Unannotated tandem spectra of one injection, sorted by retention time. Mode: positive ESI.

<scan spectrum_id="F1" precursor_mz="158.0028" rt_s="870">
<mass_to_charge>62.0150 66.0041 78.9978 92.0117 97.0080 106.9922 113.9976 125.0026</mass_to_charge>
<height>3 3 4 4 40 27 3 100</height>
</scan>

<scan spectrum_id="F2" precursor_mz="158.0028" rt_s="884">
<mass_to_charge>74.0559 78.9978 97.0080 106.9923 125.0025</mass_to_charge>
<height>3 6 34 23 100</height>
</scan>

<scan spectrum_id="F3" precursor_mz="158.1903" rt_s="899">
<mass_to_charge>55.9354 57.0707 63.9981 78.9976 97.0081 106.9924 106.9987 125.0026 128.9510 135.9452 146.9612 158.1902</mass_to_charge>
<height>11 5 3 5 34 26 5 92 10 6 10 100</height>
</scan>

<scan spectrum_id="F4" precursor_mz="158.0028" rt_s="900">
<mass_to_charge>57.0708 58.9665 71.0861 78.9976 97.0081 106.9924 107.1171 115.9172 122.9078 125.0027</mass_to_charge>
<height>7 3 7 6 48 26 3 3 3 100</height>
</scan>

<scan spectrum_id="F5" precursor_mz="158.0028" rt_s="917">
<mass_to_charge>50.9547 57.0706 71.0862 97.0080 106.9923 122.9712 125.0026</mass_to_charge>
<height>3 4 4 38 25 3 100</height>
</scan>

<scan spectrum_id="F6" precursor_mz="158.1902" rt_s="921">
<mass_to_charge>55.9353 72.9382 78.1107 97.0080 106.9924 117.0347 125.0026 125.9611 128.9506 135.9450 146.9610 153.9549 158.1903</mass_to_charge>
<height>6 5 4 50 25 4 100 6 6 4 11 8 67</height>
</scan>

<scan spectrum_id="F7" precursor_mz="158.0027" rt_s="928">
<mass_to_charge>51.0385 57.0707 78.9976 82.1181 97.0081 106.9923 125.0025 130.0302 130.0648 149.8469</mass_to_charge>
<height>2 3 4 3 39 20 100 4 4 4</height>
</scan>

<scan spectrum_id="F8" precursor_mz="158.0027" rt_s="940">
<mass_to_charge>78.9975 97.0080 106.9922 125.0026</mass_to_charge>
<height>7 50 30 100</height>
</scan>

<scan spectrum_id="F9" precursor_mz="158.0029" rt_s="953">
<mass_to_charge>70.9799 78.9975 79.0879 97.0079 106.9922 125.0025</mass_to_charge>
<height>3 5 3 49 30 100</height>
</scan>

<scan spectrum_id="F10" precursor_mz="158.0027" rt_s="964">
<mass_to_charge>73.9255 97.0080 106.9925 125.0026</mass_to_charge>
<height>3 49 36 100</height>
</scan>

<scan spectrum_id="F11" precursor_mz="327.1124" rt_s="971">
<mass_to_charge>55.9354 57.0708 67.0551 72.9380 90.9484 109.1012 113.9763 127.1116 131.9868 142.0072 168.1929 178.9635 188.0128 207.0304</mass_to_charge>
<height>6 100 9 7 7 14 12 31 14 9 6 6 11 7</height>
</scan>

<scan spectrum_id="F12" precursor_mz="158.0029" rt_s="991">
<mass_to_charge>78.9977 97.0082 106.9924 125.0026</mass_to_charge>
<height>3 39 23 100</height>
</scan>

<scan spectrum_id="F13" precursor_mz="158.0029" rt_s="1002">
<mass_to_charge>78.9976 85.9463 97.0080 101.8662 106.9922 125.0026</mass_to_charge>
<height>4 3 39 4 28 100</height>
</scan>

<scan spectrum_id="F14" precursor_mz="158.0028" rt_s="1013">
<mass_to_charge>78.9976 97.0080 106.9924 125.0026 154.9235 155.0448</mass_to_charge>
<height>4 38 27 100 3 2</height>
</scan>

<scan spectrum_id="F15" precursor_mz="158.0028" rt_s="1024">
<mass_to_charge>59.9215 77.0373 78.9976 97.0081 106.9924 125.0025 133.1752</mass_to_charge>
<height>3 3 5 40 27 100 4</height>
</scan>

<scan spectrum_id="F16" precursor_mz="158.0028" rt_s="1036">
<mass_to_charge>76.0095 78.9978 92.0129 97.0080 106.9922 117.9585 125.0025</mass_to_charge>
<height>4 7 4 52 27 4 100</height>
</scan>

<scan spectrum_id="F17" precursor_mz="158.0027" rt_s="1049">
<mass_to_charge>76.0606 97.0080 106.9923 125.0026</mass_to_charge>
<height>4 40 33 100</height>
</scan>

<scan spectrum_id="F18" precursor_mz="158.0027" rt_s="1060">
<mass_to_charge>55.9050 78.9976 92.0105 97.0080 106.9922 125.0026 127.0335</mass_to_charge>
<height>3 5 4 50 28 100 3</height>
</scan>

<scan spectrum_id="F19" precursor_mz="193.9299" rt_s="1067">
<mass_to_charge>58.0660 114.0457 130.1699 135.0439 144.0741 149.0598 167.9684 170.9732 188.9248 193.9301</mass_to_charge>
<height>23 10 9 100 10 26 17 13 37 20</height>
</scan>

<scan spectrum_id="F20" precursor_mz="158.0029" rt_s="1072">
<mass_to_charge>78.9976 97.0081 97.9751 104.0581 106.9924 125.0026 135.1482</mass_to_charge>
<height>4 36 3 3 28 100 4</height>
</scan>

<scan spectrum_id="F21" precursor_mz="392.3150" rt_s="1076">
<mass_to_charge>57.0706 71.0862 72.0897 149.0232 150.0267 201.8077 392.3156</mass_to_charge>
<height>9 20 5 100 50 6 13</height>
</scan>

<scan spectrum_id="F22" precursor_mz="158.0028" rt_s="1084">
<mass_to_charge>52.9951 69.0744 74.0244 78.9980 94.0423 97.0081 106.9923 125.0026</mass_to_charge>
<height>3 3 3 4 3 30 22 100</height>
</scan>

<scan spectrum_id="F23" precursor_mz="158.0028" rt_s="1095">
<mass_to_charge>78.9975 80.9444 97.0082 106.9922 125.0025</mass_to_charge>
<height>4 3 38 28 100</height>
</scan>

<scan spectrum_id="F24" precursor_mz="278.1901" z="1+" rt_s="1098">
<mass_to_charge>86.0970 201.1512 234.1272 248.1432 249.1509 278.1900</mass_to_charge>
<height>1 1 11 1 16 100</height>
</scan>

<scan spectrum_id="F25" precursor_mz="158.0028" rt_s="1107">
<mass_to_charge>51.9144 74.0776 78.9977 97.0081 106.9922 112.0763 125.0026 131.9831 139.1598</mass_to_charge>
<height>3 3 6 47 24 3 100 3 4</height>
</scan>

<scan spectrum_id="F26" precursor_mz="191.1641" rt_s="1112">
<mass_to_charge>59.0500 116.9661 130.9247 146.9557 163.0866 164.9668 171.8612</mass_to_charge>
<height>27 25 42 58 100 31 23</height>
</scan>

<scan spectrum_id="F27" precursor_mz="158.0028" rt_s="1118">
<mass_to_charge>59.0450 78.9976 92.0112 97.0081 106.9925 122.0134 125.0026 158.0027</mass_to_charge>
<height>4 5 7 45 28 3 100 4</height>
</scan>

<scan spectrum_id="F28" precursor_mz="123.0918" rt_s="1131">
<mass_to_charge>55.9352 67.0551 72.9379 79.0550 81.0706 82.0654 90.9482 91.0070 92.0109 95.0499 95.0859 100.0246 108.9586 113.9640 118.0352 123.0918</mass_to_charge>
<height>4 2 35 2 4 1 15 1 1 1 1 3 5 4 1 100</height>
</scan>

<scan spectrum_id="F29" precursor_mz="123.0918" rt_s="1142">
<mass_to_charge>53.9399 55.9352 67.0550 72.9379 79.0549 81.0704 82.0657 90.9482 95.0860 100.0247 108.9145 108.9586 113.9639 118.0351 123.0917</mass_to_charge>
<height>1 3 2 37 1 4 1 13 2 3 1 4 7 1 100</height>
</scan>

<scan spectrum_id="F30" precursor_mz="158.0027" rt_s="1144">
<mass_to_charge>78.9977 97.0080 105.9564 106.9925 125.0026</mass_to_charge>
<height>5 42 4 23 100</height>
</scan>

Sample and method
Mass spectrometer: Q Exactive
Material: sewage sludge
Method: iterative inclusion list acquisition
Study: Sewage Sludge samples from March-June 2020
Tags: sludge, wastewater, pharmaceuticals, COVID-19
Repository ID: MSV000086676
